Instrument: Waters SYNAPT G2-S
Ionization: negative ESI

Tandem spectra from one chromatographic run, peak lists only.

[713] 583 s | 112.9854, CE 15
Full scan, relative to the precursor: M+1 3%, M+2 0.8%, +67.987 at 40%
```
54.924,82
60.076,102
72.925,123
73.925,77
82.098,363
91.031,143
99.925,1000
100.106,164
100.925,97
104.020,77
```

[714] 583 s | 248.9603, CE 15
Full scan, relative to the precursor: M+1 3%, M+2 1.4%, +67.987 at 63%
```
140.913,706
148.902,647
161.888,1000
242.734,765
```

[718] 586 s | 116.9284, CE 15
```
64.012,70
67.950,155
73.961,70
94.889,94
99.925,1000
100.926,235
113.073,296
116.928,507
```

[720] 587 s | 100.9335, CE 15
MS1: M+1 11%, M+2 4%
```
83.933,1000
100.931,562
100.935,509
```

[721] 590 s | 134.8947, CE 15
```
52.103,444
93.035,496
101.925,806
134.896,1000
```

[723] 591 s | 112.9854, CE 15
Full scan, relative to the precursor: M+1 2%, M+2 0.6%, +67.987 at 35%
```
56.949,102
73.980,117
89.922,97
96.975,571
99.925,1000
100.854,132
104.107,148
111.072,107
```

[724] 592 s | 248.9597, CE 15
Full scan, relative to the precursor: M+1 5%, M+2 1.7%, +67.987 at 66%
```
116.930,640
117.122,600
159.890,680
204.958,560
210.016,1000
```

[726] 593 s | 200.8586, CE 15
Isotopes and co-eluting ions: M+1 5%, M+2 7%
```
99.927,1000
```

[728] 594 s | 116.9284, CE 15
```
75.981,71
89.041,121
96.913,77
99.927,1000
100.924,144
100.979,91
102.988,100
105.886,88
114.924,68
116.930,374
```

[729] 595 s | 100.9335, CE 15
```
99.925,1000
100.932,368
```

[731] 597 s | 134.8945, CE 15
```
53.870,599
117.802,442
134.895,1000
```

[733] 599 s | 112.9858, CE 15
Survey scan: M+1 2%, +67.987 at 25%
```
55.047,80
56.056,63
57.945,72
63.092,139
68.101,93
82.899,89
98.130,63
98.975,105
99.925,1000
105.120,76
```

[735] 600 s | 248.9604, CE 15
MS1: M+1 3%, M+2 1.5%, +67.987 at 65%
```
84.936,488
112.981,488
134.062,634
149.062,1000
161.888,829
183.138,585
205.937,854
216.838,512
232.832,803
234.115,634
```

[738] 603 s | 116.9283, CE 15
```
53.001,200
72.073,145
83.931,138
85.070,145
99.927,1000
100.914,228
103.031,186
113.064,400
116.927,328
116.931,257
```

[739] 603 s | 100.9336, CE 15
```
83.933,1000
```

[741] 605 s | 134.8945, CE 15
```
99.924,243
101.113,357
134.895,1000
```

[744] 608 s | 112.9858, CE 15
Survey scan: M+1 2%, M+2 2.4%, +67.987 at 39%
```
84.089,485
97.932,697
99.926,788
102.018,1000
```

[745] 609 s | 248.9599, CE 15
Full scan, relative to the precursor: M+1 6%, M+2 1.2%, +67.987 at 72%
```
68.997,355
116.925,378
119.050,1000
174.066,400
```

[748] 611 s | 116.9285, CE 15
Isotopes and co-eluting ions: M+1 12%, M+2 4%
```
74.902,236
93.093,134
95.902,265
99.926,1000
106.872,128
107.107,316
113.954,128
116.927,755
```

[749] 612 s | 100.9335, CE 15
```
83.933,324
100.936,1000
```

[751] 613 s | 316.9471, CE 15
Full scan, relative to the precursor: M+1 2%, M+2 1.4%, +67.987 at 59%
```
100.932,308
116.929,584
133.041,415
199.854,308
205.016,431
206.901,1000
217.060,431
237.115,369
249.076,446
257.069,354
```

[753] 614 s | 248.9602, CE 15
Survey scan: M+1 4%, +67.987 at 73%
```
80.890,500
83.867,591
87.982,653
101.968,591
102.102,477
106.901,1000
112.986,727
129.951,522
136.882,841
148.897,614
```

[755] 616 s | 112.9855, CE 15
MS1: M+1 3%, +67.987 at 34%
```
80.098,133
85.762,112
99.926,1000
100.324,182
101.783,182
```

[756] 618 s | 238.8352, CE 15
```
85.917,292
99.923,415
100.927,491
115.921,1000
116.921,323
117.918,538
117.926,369
161.195,261
162.022,723
238.835,785
```

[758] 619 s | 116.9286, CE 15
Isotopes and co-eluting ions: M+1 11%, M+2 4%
```
61.086,99
67.092,77
70.943,313
90.030,220
93.868,253
99.926,1000
101.924,390
116.927,60
116.930,181
```

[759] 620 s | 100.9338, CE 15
```
83.929,214
100.934,1000
```

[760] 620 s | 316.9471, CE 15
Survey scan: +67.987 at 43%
```
101.874,312
112.986,1000
116.929,672
117.146,312
195.062,443
222.942,459
236.062,426
287.770,754
298.833,312
307.296,312
```

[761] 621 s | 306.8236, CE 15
```
96.960,538
115.921,923
116.920,523
160.002,477
183.012,1000
200.171,507
238.840,995
239.836,755
241.827,507
263.002,723
```

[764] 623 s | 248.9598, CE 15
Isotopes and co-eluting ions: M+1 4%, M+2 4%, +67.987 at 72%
```
82.990,320
95.011,515
99.926,669
134.048,346
205.065,1000
232.832,577
235.119,346
```

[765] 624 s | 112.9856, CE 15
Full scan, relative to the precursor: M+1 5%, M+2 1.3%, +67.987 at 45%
```
64.740,431
97.931,667
100.641,510
101.381,1000
```

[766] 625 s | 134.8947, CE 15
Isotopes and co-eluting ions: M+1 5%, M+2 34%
```
100.928,812
134.896,1000
```

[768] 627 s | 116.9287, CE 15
```
51.895,267
58.068,174
69.998,186
88.938,209
99.926,1000
116.929,267
```

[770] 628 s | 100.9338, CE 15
```
58.672,561
100.934,1000
```

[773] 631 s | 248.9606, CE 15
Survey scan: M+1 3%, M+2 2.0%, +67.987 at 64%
```
57.033,522
99.926,467
112.989,596
132.095,844
134.039,467
142.174,578
161.801,711
197.175,1000
212.004,622
243.830,578
```

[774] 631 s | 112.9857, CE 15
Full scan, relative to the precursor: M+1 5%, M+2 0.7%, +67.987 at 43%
```
99.926,1000
100.016,147
```

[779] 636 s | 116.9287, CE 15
```
99.926,1000
100.928,604
116.929,327
```

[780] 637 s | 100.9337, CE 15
```
83.930,428
89.950,643
100.933,1000
```

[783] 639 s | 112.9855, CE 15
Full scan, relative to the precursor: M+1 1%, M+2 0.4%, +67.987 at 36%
```
58.892,164
75.898,180
82.007,318
88.924,361
94.928,377
97.929,246
99.925,1000
```

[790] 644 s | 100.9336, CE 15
```
99.925,1000
100.926,67
```

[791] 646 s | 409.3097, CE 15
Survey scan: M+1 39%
```
102.994,471
138.911,919
146.940,391
196.903,402
272.893,322
281.842,310
319.202,402
336.236,379
367.196,494
409.314,1000
```

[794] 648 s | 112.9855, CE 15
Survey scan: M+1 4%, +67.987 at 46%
```
52.522,223
64.392,399
99.924,1000
99.927,603
```

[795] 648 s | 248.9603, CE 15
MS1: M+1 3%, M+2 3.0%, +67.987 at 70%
```
71.935,729
74.994,1000
99.924,553
123.008,579
158.918,710
171.037,368
181.052,471
205.159,474
```

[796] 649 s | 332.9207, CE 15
```
96.959,185
114.991,37
116.928,76
138.912,46
141.091,49
175.997,53
265.106,39
265.148,1000
266.149,120
299.124,86
```

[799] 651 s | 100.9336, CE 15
```
83.931,704
84.930,522
100.934,1000
```

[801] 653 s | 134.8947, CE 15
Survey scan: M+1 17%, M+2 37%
```
51.375,146
99.925,395
107.991,232
134.896,1000
```

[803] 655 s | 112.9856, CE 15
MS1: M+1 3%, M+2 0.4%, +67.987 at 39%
```
51.050,192
87.031,295
92.054,179
99.890,192
99.926,1000
101.073,179
107.088,359
```

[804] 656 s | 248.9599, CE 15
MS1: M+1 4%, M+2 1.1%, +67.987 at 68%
```
92.888,1000
134.012,422
183.136,378
205.961,376
235.270,844
```

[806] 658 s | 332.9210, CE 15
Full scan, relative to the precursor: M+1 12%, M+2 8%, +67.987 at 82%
```
96.960,416
112.984,201
147.970,94
178.079,102
198.211,95
265.051,142
265.147,1000
266.150,80
267.139,120
293.219,339
```

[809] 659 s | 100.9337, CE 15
```
67.442,1000
```

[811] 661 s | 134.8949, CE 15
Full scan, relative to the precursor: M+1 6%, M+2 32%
```
99.924,1000
```

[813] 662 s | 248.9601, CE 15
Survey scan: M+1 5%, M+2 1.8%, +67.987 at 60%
```
63.091,477
63.947,400
72.974,954
92.013,461
150.067,1000
192.955,477
196.086,292
224.788,292
227.883,415
241.953,354
```

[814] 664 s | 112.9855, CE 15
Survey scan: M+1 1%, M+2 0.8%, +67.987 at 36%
```
51.645,1000
99.925,910
100.085,262
```

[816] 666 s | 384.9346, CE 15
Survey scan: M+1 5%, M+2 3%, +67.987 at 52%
```
99.926,236
100.933,348
112.986,1000
116.931,349
138.909,434
158.892,226
212.099,179
274.885,321
320.215,340
340.165,208
```

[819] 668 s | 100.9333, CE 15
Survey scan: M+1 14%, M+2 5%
```
99.924,1000
99.927,466
100.925,591
```

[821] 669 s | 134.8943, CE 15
```
99.922,605
109.936,385
134.894,1000
134.898,506
```

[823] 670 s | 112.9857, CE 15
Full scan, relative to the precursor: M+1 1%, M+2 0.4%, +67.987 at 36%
```
51.976,844
86.957,625
98.020,469
99.925,1000
```

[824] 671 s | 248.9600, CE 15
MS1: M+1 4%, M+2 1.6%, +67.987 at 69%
```
124.950,1000
204.602,897
209.390,600
```

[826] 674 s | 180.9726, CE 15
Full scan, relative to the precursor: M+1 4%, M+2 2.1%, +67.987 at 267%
```
55.719,963
57.747,926
116.929,1000
```

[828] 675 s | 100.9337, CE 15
```
64.950,541
100.931,125
100.935,1000
```

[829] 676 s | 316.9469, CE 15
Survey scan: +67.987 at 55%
```
99.925,172
102.930,167
112.987,1000
116.931,265
160.020,414
272.092,284
```

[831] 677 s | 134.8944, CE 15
```
91.018,320
100.924,420
108.019,520
134.896,1000
```

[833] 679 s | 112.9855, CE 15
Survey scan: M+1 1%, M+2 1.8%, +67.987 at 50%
```
54.494,564
54.501,823
63.637,339
63.821,307
67.129,355
67.845,662
85.150,532
87.615,1000
91.195,386
95.696,371
```

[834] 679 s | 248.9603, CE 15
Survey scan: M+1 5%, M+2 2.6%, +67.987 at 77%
```
112.985,571
181.130,514
189.109,686
234.108,1000
```

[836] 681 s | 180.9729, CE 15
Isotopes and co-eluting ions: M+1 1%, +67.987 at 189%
```
50.305,800
108.090,750
122.540,900
150.001,1000
```

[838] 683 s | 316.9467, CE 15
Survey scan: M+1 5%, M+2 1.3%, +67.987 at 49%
```
91.041,539
112.986,1000
133.899,346
138.154,500
198.115,603
217.062,897
223.853,500
247.286,397
263.213,539
282.315,500
```

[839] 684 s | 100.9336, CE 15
```
99.925,1000
100.932,396
100.963,292
```

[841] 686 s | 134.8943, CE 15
```
99.926,1000
100.926,413
108.022,379
134.894,395
134.898,154
```

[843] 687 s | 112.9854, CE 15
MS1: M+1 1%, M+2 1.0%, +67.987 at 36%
```
66.092,428
68.990,780
74.100,463
85.115,1000
99.925,951
```

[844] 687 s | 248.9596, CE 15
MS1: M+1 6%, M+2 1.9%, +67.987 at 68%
```
114.991,385
118.900,461
161.967,436
163.064,1000
205.158,461
206.206,667
```

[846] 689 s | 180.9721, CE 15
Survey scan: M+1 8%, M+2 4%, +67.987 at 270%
```
140.940,1000
```

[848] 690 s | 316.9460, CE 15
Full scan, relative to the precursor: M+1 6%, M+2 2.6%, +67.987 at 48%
```
65.927,1000
104.976,723
137.168,523
146.985,477
149.901,539
223.009,446
225.847,477
235.266,785
239.200,431
241.905,539
```

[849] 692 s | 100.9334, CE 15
```
83.930,339
100.931,595
100.935,1000
```

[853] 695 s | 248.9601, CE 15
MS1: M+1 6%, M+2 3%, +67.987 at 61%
```
89.934,366
112.987,380
142.986,1000
152.996,310
167.991,774
208.039,310
209.067,591
221.166,394
234.034,648
247.152,366
```

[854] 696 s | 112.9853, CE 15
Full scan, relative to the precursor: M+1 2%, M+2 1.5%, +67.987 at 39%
```
99.921,281
99.926,1000
```

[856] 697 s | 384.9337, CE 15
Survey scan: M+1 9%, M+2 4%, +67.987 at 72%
```
112.986,1000
206.899,588
216.989,804
272.848,274
291.148,451
325.183,431
339.200,490
```

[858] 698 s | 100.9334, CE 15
```
67.035,900
79.087,967
100.933,1000
```

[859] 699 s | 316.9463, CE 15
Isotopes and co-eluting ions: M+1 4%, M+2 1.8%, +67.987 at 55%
```
112.986,629
167.035,852
204.995,556
229.971,556
237.084,1000
304.732,852
305.122,556
```

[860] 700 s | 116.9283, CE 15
```
100.924,1000
116.929,773
```

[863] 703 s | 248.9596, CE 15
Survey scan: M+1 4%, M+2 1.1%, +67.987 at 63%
```
52.069,723
83.061,588
90.065,686
114.029,608
122.032,505
138.076,1000
173.050,431
194.990,765
220.864,647
222.093,392
```

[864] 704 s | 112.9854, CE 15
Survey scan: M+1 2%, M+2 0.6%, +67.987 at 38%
```
97.930,525
99.926,1000
105.255,525
```

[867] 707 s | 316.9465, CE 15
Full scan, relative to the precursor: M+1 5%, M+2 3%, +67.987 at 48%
```
77.881,837
87.978,1000
103.139,729
137.096,446
142.164,567
147.889,581
167.031,577
211.938,473
218.909,527
311.300,487
```

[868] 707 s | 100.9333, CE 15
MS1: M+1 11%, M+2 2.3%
```
99.925,1000
100.107,500
100.934,537
```

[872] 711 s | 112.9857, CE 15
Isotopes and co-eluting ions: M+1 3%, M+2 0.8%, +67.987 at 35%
```
71.012,488
93.087,434
97.056,597
99.925,1000
104.007,595
110.115,461
```

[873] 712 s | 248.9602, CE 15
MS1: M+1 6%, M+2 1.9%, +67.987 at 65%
```
107.025,822
112.986,1000
152.997,471
230.933,647
```

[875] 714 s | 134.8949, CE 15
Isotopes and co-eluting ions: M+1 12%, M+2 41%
```
62.904,408
99.927,500
100.927,276
134.893,1000
```

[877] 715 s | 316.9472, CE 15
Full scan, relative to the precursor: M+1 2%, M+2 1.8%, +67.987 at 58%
```
71.941,673
101.904,1000
112.149,582
117.115,618
190.184,582
191.065,545
213.204,509
280.036,509
292.336,473
305.822,636
```

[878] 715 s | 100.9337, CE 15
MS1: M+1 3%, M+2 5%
```
59.782,1000
```

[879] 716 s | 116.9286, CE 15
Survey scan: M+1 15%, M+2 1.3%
```
100.925,1000
116.926,1000
```

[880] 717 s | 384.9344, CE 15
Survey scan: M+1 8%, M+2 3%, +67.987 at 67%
```
112.986,429
116.928,1000
138.911,711
167.031,423
205.994,308
215.989,500
251.915,442
311.166,654
323.130,481
367.050,289
```

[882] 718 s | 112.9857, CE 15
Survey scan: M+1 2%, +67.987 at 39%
```
54.000,1000
67.887,793
89.916,966
99.927,644
101.122,604
```

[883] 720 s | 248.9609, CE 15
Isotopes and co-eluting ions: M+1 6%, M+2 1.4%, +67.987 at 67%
```
135.087,788
161.097,1000
168.035,636
183.133,606
220.092,576
```

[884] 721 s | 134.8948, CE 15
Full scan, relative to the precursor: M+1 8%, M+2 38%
```
99.926,1000
```

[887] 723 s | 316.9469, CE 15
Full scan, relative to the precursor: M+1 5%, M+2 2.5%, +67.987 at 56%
```
112.984,1000
134.896,600
143.987,533
148.185,700
162.909,883
169.130,650
184.016,817
223.745,533
288.864,533
299.943,750
```

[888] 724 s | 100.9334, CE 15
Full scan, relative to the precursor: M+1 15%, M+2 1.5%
```
99.926,696
100.145,609
100.930,1000
```

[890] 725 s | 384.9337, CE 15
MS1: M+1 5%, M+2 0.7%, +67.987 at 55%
```
100.935,1000
163.956,553
186.933,526
337.118,605
```

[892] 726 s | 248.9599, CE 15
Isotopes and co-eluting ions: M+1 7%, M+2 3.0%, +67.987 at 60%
```
88.035,656
100.933,638
108.961,702
160.044,573
180.030,532
183.005,681
184.920,809
210.954,1000
235.017,702
236.080,553
```

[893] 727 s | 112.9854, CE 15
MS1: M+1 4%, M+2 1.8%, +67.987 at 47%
```
99.926,1000
```

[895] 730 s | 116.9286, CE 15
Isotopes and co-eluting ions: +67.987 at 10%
```
99.925,1000
```

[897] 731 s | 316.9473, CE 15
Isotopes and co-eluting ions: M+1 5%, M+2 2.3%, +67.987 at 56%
```
67.943,1000
90.870,578
112.985,729
116.931,563
139.114,535
150.019,676
165.976,944
185.146,563
259.205,620
267.788,648
```

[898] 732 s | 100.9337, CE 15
```
99.929,406
100.933,1000
```
